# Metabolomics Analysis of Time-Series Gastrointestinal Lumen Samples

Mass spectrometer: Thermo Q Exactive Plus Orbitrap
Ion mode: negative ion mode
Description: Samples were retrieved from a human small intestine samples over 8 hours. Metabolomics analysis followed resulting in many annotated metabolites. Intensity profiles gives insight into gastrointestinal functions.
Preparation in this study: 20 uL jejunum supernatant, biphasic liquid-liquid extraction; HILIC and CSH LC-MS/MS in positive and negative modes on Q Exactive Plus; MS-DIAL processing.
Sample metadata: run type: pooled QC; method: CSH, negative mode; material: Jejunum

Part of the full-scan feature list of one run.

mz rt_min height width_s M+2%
213.136 11.03 1.6e5 8 -
262.020 11.04 2.6e5 9 -
486.899 11.04 1.4e5 6 -
893.679 11.07 2.7e5 5 -
482.332 11.07 2.0e5 3 -
508.348 11.07 1.6e5 4 -
706.554 11.07 1.6e5 4 -
138.018 11.07 1.5e5 7 -
578.416 11.07 1.4e5 5 -
344.135 11.08 4.2e5 55 -
141.009 11.08 3.4e5 12 -
619.460 11.08 3.1e5 5 -
439.283 11.08 2.4e5 16 -
620.463 11.08 2.1e5 4 -
391.258 11.08 1.8e5 5 -
941.784 11.08 1.3e5 3 -
891.677 11.08 6.4e5 15 -
140.985 11.08 3.9e5 10 -
820.640 11.08 3.1e5 4 -
1001.804 11.08 2.6e5 4 -
420.322 11.08 2.2e5 5 -
832.658 11.08 2.0e5 5 -
778.595 11.08 1.9e5 3 -
504.999 11.08 1.7e5 2 -
455.049 11.08 1.6e5 10 -
530.998 11.08 1.4e5 10 -
137.026 11.09 3.3e5 2 -
777.591 11.09 2.2e5 7 -
211.928 11.09 2.2e5 7 -
212.096 11.11 2.3e5 9 -
404.896 11.13 1.4e5 13 -
404.951 11.14 1.4e5 8 -
212.020 11.14 9.4e5 4 -
373.046 11.15 2.7e5 8 -
141.021 11.15 2.5e5 7 -
469.210 11.15 1.4e5 4 -
463.011 11.16 4.4e5 93 -
137.026 11.16 2.1e5 3 -
154.995 11.16 2.0e5 5 -
396.971 11.17 1.5e5 5 -
